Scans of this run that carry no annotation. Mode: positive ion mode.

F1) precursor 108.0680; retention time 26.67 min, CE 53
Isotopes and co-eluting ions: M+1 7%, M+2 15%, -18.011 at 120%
88.9563 = 10000

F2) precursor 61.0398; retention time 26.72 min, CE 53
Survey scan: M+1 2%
55.9665 = 140
56.2923 = 128
61.0401 = 10000

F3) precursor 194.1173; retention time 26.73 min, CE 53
58.0654 = 4165
70.9425 = 3159
91.9518 = 3455
107.0495 = 10000
135.0446 = 7339
155.8791 = 2593
176.1410 = 3469
194.1181 = 6299

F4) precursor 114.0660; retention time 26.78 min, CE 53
50.5173 = 2900
78.1435 = 3887
94.7357 = 3974
95.7401 = 3953
106.2461 = 3897
114.0661 = 10000

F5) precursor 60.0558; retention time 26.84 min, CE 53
60.0448 = 3623
60.0561 = 10000
60.0812 = 2478

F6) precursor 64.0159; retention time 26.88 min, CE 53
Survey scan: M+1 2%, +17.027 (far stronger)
56.2595 = 4724
61.4606 = 4868
64.0184 = 10000

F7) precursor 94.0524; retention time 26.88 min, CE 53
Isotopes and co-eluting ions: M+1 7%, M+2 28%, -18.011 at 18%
61.9919 = 10000
76.4802 = 9942

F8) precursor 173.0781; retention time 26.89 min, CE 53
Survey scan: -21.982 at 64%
50.9546 = 5278
56.9912 = 4243
67.0694 = 4089
86.0966 = 10000
88.9574 = 4304

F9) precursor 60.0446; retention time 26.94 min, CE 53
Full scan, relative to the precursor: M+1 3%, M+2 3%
60.0448 = 3960
60.0561 = 10000
60.0812 = 2744

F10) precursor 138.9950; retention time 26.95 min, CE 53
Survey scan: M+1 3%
52.1048 = 6807
70.5007 = 7852
112.0252 = 10000

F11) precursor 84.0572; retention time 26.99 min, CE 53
56.0499 = 10000
74.0968 = 7956

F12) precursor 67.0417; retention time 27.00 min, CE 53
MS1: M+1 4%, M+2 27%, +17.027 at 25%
50.1006 = 6586
51.3314 = 7219
52.7215 = 10000

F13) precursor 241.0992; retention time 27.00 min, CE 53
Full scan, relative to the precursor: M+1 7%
127.0126 = 7266
128.0162 = 10000
134.8438 = 2646
223.0889 = 2773
241.1007 = 2825

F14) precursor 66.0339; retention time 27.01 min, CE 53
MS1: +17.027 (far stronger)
51.5201 = 427
56.6870 = 451
56.8982 = 421
57.0896 = 419
57.8948 = 406
57.9156 = 436
59.6255 = 433
60.6105 = 463
60.9189 = 483
66.0342 = 10000

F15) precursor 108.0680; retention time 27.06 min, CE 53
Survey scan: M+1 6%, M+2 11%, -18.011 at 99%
62.7107 = 9614
71.3358 = 9644
88.8381 = 9990
93.7785 = 9526
98.2240 = 10000
101.4378 = 9409

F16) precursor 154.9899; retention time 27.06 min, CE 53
50.9764 = 8548
55.0291 = 8723
59.9281 = 8880
78.0650 = 10000

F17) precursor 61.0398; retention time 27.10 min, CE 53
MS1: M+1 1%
52.5989 = 123
55.6775 = 149
61.0401 = 10000

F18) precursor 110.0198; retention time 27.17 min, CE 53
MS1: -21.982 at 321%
59.8996 = 10000
100.6430 = 9905

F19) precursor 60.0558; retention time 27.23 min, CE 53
60.0448 = 5591
60.0561 = 10000
60.0812 = 3083

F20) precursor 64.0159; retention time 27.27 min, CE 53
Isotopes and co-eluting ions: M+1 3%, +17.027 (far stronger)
56.3051 = 4116
64.0186 = 10000

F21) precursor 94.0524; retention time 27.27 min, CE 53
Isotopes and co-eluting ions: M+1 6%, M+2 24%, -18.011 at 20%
52.3846 = 8362
53.6659 = 9304
54.0342 = 10000
59.5166 = 9515

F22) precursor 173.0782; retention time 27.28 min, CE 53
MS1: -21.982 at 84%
86.0966 = 10000
104.0707 = 5552
141.9553 = 5781
150.8532 = 5820

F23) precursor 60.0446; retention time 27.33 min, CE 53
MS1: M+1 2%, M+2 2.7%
60.0449 = 6553
60.0561 = 10000
60.0812 = 2944

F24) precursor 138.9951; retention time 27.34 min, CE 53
52.6404 = 7715
53.4340 = 7944
107.6959 = 10000

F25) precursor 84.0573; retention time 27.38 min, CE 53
56.0500 = 10000
67.0373 = 5766

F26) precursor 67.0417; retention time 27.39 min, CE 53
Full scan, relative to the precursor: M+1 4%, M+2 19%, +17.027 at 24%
53.0611 = 10000

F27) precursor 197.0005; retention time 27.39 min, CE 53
50.6976 = 4792
65.3922 = 4685
67.2303 = 4727
67.8491 = 5269
72.9376 = 10000
97.1681 = 5020
98.8946 = 6162
185.0101 = 5400

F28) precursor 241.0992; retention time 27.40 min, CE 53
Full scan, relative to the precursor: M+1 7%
61.4634 = 2727
71.9299 = 3386
83.2221 = 3091
98.5770 = 3069
123.5216 = 3376
127.0129 = 7295
128.0160 = 10000
152.7629 = 3174

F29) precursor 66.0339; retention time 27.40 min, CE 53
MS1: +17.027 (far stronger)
56.9215 = 541
57.4039 = 480
60.1484 = 461
64.1028 = 512
66.0342 = 10000

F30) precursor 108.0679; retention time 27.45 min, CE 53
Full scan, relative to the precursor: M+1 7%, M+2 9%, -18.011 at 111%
50.1811 = 7881
62.8202 = 8643
82.7376 = 10000

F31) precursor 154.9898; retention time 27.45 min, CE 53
50.1568 = 7734
61.5074 = 8760
63.8888 = 8311
68.2563 = 9258
70.2243 = 9238
124.7690 = 10000
137.0919 = 9644

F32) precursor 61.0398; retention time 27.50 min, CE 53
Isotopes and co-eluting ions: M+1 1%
61.0401 = 10000

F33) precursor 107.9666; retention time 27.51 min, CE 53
51.1861 = 8247
55.0482 = 8477
60.1455 = 10000
64.3030 = 9165
80.6535 = 9038
90.5839 = 8408

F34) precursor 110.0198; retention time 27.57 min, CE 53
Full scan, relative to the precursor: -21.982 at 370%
51.5368 = 9342
76.6639 = 8685
105.7668 = 10000

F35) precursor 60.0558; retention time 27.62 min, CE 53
60.0449 = 10000
60.0561 = 9443
60.0812 = 2998

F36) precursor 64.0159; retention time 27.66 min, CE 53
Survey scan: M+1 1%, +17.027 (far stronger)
55.4122 = 6831
64.0184 = 10000

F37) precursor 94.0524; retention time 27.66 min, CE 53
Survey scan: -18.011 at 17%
50.2697 = 3555
53.3090 = 3809
54.7061 = 4104
60.5206 = 4272
72.6172 = 4443
75.1996 = 4148
76.0187 = 4294
91.9518 = 10000

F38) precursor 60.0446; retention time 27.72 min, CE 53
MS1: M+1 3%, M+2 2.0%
60.0448 = 10000
60.0561 = 9268
60.0812 = 3284

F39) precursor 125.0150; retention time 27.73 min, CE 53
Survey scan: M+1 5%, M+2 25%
62.0198 = 9243
125.0150 = 10000

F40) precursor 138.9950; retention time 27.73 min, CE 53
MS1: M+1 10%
50.1282 = 6338
56.1699 = 5420
71.9524 = 7612
77.6800 = 7227
92.1100 = 10000
102.3758 = 6348
121.2167 = 7017

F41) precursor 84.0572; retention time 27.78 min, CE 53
51.6653 = 2376
55.1465 = 2878
56.0499 = 10000
56.4424 = 2500
80.2627 = 3202

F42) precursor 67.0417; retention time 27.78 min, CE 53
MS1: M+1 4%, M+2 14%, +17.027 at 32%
65.0196 = 7048
67.0420 = 10000

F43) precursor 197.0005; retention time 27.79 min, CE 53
56.8756 = 4360
72.9374 = 10000
76.5508 = 5190
94.2351 = 5063
131.8993 = 5151
134.1224 = 5806
134.2556 = 5015
157.4629 = 6108

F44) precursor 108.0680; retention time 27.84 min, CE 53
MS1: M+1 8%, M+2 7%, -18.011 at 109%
52.5579 = 8540
56.1539 = 6895
57.6670 = 8442
77.2156 = 8364
78.5226 = 8052
85.4748 = 10000
105.1463 = 8901

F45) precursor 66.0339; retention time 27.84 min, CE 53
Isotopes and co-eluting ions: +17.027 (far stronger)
51.3505 = 533
52.0928 = 474
66.0342 = 10000

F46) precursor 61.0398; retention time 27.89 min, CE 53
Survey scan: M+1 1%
56.1506 = 120
61.0401 = 10000

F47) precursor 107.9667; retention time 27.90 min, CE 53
57.1927 = 9365
67.3283 = 8652
83.8124 = 8516
84.6139 = 9180
96.6179 = 8760
100.8404 = 8882
102.0899 = 10000

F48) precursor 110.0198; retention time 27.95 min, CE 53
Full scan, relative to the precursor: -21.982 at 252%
65.9978 = 4596
68.0169 = 5332
77.9886 = 5407
91.9486 = 10000

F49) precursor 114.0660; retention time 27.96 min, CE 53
53.7767 = 3571
53.9536 = 3485
73.6347 = 3872
80.3151 = 3772
102.5641 = 4393
114.0664 = 10000

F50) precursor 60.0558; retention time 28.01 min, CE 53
60.0449 = 10000
60.0561 = 5117
60.0812 = 2283

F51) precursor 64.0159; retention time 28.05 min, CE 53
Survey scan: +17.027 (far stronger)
64.0185 = 10000

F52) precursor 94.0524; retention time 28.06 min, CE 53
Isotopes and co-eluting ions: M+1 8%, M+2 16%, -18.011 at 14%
54.0344 = 10000
62.9994 = 4607
84.8276 = 4768
90.7194 = 6099

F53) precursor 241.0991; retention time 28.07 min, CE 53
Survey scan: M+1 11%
59.0438 = 3657
71.9296 = 6411
127.0130 = 8940
128.0161 = 10000
227.0326 = 5396

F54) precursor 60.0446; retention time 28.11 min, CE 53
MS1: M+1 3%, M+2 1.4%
60.0448 = 10000
60.0561 = 3950
60.0812 = 1832

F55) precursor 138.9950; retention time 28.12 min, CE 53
52.7054 = 7651
60.7839 = 8545
71.5265 = 8589
74.7030 = 8535
81.0388 = 9297
100.9774 = 10000

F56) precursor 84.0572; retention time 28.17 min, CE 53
52.7028 = 4540
55.2175 = 4581
56.0500 = 10000
66.5108 = 4827

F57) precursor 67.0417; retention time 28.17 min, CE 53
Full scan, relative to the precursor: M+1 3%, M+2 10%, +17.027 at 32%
56.6991 = 10000

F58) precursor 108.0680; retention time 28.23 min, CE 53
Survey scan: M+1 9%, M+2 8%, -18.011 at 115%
50.9544 = 8497
57.3300 = 8201
65.3963 = 9343
91.7391 = 10000

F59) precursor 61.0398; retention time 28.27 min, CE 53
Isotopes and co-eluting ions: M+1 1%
56.9686 = 87
59.0447 = 87
61.0401 = 10000

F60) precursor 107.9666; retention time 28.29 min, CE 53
70.9970 = 10000
83.4723 = 9993

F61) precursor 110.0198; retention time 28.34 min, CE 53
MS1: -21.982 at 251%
56.8811 = 9011
76.6118 = 8261
82.0765 = 9498
99.4164 = 10000

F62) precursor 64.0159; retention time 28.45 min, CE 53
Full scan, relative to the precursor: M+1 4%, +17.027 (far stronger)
52.4882 = 8911
56.8785 = 7949
64.0186 = 10000

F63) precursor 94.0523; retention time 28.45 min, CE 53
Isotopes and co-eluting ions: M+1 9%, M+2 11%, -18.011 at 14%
51.3029 = 5847
53.5287 = 6003
54.0343 = 8265
58.6896 = 6435
63.6862 = 5897
63.8838 = 6430
86.1569 = 10000

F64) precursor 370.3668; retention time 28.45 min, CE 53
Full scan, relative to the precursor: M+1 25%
91.9501 = 10000
193.1434 = 4766
204.1906 = 4067
366.2839 = 4341
370.3666 = 8955

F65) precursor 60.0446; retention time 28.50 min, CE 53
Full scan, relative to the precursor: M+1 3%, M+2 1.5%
60.0448 = 10000
60.0561 = 2546
60.0812 = 1283

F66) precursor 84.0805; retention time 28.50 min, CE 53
56.0500 = 8275
84.0811 = 10000

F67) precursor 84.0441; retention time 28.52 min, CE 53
56.0499 = 2418
84.0446 = 10000

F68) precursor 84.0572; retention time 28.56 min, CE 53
56.0499 = 10000
74.0964 = 4110

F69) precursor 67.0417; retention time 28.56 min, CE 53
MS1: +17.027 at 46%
51.5361 = 9576
58.9416 = 10000

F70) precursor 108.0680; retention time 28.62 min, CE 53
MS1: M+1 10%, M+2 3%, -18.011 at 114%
51.4136 = 8330
51.4497 = 8208
56.8220 = 9126
57.2845 = 8506
69.0167 = 8564
85.0279 = 10000
89.5305 = 9561

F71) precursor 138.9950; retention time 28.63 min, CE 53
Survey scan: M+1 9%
89.0570 = 10000

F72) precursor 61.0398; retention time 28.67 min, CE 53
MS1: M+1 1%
61.0401 = 10000

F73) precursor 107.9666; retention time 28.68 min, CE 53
56.7515 = 7529
71.4380 = 9565
76.0318 = 8716
85.7597 = 10000
85.8619 = 8491
87.1894 = 8301
91.1367 = 9751
93.2842 = 9819

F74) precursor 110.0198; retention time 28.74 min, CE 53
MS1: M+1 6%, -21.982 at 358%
55.7285 = 8008
56.9098 = 8252
60.8755 = 8608
72.7099 = 7661
73.1529 = 7090
84.5548 = 7812
93.7345 = 8760
95.2058 = 10000

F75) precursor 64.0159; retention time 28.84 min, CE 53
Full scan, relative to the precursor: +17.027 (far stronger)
61.5778 = 8755
64.0181 = 10000

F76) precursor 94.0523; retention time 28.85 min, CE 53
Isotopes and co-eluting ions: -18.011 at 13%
52.0188 = 8149
54.0343 = 10000
68.0762 = 6909
74.0786 = 6553

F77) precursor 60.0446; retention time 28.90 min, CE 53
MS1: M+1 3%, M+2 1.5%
60.0449 = 10000
60.0561 = 1382
60.0812 = 1080

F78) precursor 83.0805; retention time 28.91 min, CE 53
74.0968 = 10000
79.8953 = 5439
81.0153 = 5243

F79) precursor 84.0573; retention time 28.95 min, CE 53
52.9791 = 3717
56.0499 = 10000

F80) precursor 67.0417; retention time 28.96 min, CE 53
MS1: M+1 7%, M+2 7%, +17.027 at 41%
66.0342 = 10000
67.0294 = 9634

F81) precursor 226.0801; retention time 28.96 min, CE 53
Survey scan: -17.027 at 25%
80.2006 = 2308
89.6941 = 2255
94.7017 = 2316
98.1096 = 2258
100.3122 = 2329
107.6129 = 2367
123.9173 = 2712
126.2480 = 2228
127.0127 = 10000
158.6102 = 2428

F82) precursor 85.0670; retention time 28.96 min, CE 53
61.6549 = 9653
68.5310 = 9258
72.1485 = 10000

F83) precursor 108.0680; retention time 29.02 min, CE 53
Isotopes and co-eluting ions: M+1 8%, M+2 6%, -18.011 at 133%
57.5174 = 7959
64.7586 = 10000
101.2030 = 9062

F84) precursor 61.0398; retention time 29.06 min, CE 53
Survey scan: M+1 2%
61.0401 = 10000

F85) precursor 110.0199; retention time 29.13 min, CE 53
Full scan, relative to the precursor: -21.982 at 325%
64.9136 = 10000
66.8132 = 9131
78.1196 = 8491
82.2060 = 9917

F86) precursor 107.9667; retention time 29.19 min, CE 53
72.0722 = 9639
74.0616 = 8442
76.9781 = 8159
81.0903 = 8608
82.9577 = 9302
94.0394 = 7798
94.9060 = 8145
100.0766 = 7700
102.9804 = 8203
104.9966 = 10000

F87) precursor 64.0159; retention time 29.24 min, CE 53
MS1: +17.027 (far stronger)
53.1735 = 10000

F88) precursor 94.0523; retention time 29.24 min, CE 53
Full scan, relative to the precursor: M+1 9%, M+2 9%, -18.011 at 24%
74.6649 = 3767
88.3454 = 4028
90.1606 = 4983
90.4467 = 4380
91.9503 = 10000

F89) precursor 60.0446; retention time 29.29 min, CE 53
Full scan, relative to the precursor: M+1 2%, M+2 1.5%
60.0448 = 10000
60.0812 = 1072

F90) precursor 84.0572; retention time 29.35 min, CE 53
56.0500 = 10000
74.0969 = 3038

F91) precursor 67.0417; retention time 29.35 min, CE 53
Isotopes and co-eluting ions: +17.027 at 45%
58.5774 = 7830
59.4658 = 7170
67.0420 = 10000

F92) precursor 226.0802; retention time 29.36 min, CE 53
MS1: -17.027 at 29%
52.5788 = 2507
55.0949 = 2742
65.3310 = 2913
65.8478 = 2576
73.2580 = 2688
77.7316 = 2803
83.9508 = 2683
83.9969 = 2820
97.1769 = 2766
127.0130 = 10000

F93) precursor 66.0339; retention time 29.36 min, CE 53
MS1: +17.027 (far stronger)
53.8811 = 641
66.0342 = 10000

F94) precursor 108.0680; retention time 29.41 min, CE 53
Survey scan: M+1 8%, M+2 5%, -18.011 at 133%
50.4778 = 7173
54.7614 = 8359
59.7596 = 7446
69.4310 = 8198
70.2562 = 8945
92.0649 = 10000
99.6438 = 9141

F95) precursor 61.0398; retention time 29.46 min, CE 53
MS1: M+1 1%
61.0400 = 10000

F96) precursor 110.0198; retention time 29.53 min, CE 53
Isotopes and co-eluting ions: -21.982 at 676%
100.4708 = 10000

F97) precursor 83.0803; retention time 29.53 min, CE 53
60.0449 = 3701
74.0967 = 10000
79.8563 = 4043

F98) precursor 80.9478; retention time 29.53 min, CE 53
53.9979 = 1329
54.0344 = 10000
67.9299 = 395

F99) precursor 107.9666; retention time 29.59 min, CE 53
58.0638 = 7031
60.5335 = 8206
65.4906 = 10000
66.7167 = 7317
66.8860 = 7004
79.6699 = 9671

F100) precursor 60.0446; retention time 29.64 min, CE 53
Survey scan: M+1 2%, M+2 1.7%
60.0448 = 10000
60.0812 = 1592

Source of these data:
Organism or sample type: Rattus norvegicus
Acquired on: Thermo Q Exactive Orbitrap
Preparation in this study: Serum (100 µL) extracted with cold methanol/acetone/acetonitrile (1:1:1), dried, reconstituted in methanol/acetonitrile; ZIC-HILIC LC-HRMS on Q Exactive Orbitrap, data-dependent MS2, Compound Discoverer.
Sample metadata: treatment: vehicle (saline); time: 3 weeks treatment; health: chronic social isolation (depression model); material: serum; group: Chronic social isolation
Dataset: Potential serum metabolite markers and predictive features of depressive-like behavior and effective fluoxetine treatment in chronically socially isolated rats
